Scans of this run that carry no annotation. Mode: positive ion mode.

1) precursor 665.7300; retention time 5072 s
strong (>30%): 609.4745 646.8400 647.8292 648.8367
medium (5-30%): 352.3826 353.4276 553.3919 608.4870 630.7368
weak (<5%): 483.4820 552.4598 605.3627 606.5096 607.5840

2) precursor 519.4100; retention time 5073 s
strong (>30%): 459.3275 501.5051 502.5081
medium (5-30%): 281.2463 331.1814 435.3497 443.3236 460.1263 461.3874 475.4948 477.2986 484.4691 503.2607 511.0045

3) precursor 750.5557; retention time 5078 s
strong (>30%): 364.3677 390.3586 626.7279 663.6348 690.5233 692.6842 732.0388 732.7655 733.6368
medium (5-30%): 361.3572 387.3466 652.7531 665.0115 745.5857

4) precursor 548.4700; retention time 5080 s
strong (>30%): 95.8972 106.8757 120.9952 129.0976 133.0853 165.7926 260.7917 272.0653 415.8533

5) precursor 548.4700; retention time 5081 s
strong (>30%): 475.4240 530.3439 531.4404
medium (5-30%): 305.2312 461.4667 462.8314 471.4583 479.3184 485.5528 488.5255 489.4493 490.4683 512.4147 513.3783

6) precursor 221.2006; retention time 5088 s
strong (>30%): 203.2339
medium (5-30%): 109.1040 137.1463 147.1860 151.0897 155.1839 161.1635 163.2132 165.1352 193.2443 204.2333
weak (<5%): 153.0163 162.1129 177.9062

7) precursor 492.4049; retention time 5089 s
strong (>30%): 447.3740 474.4185 475.4035
medium (5-30%): 343.2282 349.3512 407.0415 408.0713 431.7889 432.4109 433.3183 434.2549 446.4509 457.4435 483.3688

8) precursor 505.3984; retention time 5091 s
strong (>30%): 487.4232 497.0601
medium (5-30%): 280.9979 283.0490 375.3114 417.2727 420.1821 431.4854 445.3314 447.3170 461.1436 463.2532 469.2568 488.3636

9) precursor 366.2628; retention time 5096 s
strong (>30%): 348.3675 349.2920
medium (5-30%): 164.1197 239.2510 306.2151 307.1590 308.2026 320.3416 324.3063 330.2939 331.2427
weak (<5%): 137.0473 281.0023 305.1240

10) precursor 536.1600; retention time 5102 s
strong (>30%): 149.0444 281.0502 299.0607 415.0350
medium (5-30%): 167.0549 221.0836 223.0627 239.0940 341.0164 344.9753 359.0272 417.8554 476.8687 503.1059

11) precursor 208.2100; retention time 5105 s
strong (>30%): 208.1690 208.2054
medium (5-30%): 207.1837
weak (<5%): 207.2012 207.8571 207.9816 208.0640 208.0996 208.1349 208.1456 208.2365 208.2456

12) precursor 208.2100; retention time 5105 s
strong (>30%): 191.1009
medium (5-30%): 124.1490 148.1868 152.1150 162.2112 163.1649 167.1590
weak (<5%): 151.1049 165.1757

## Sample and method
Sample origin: Homo sapiens
Instrument: LTQ Orbitrap Velos
Material: primary lung fibroblasts
Time: 0 h
Method: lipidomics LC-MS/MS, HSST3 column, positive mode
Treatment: mock infection (control)
Study: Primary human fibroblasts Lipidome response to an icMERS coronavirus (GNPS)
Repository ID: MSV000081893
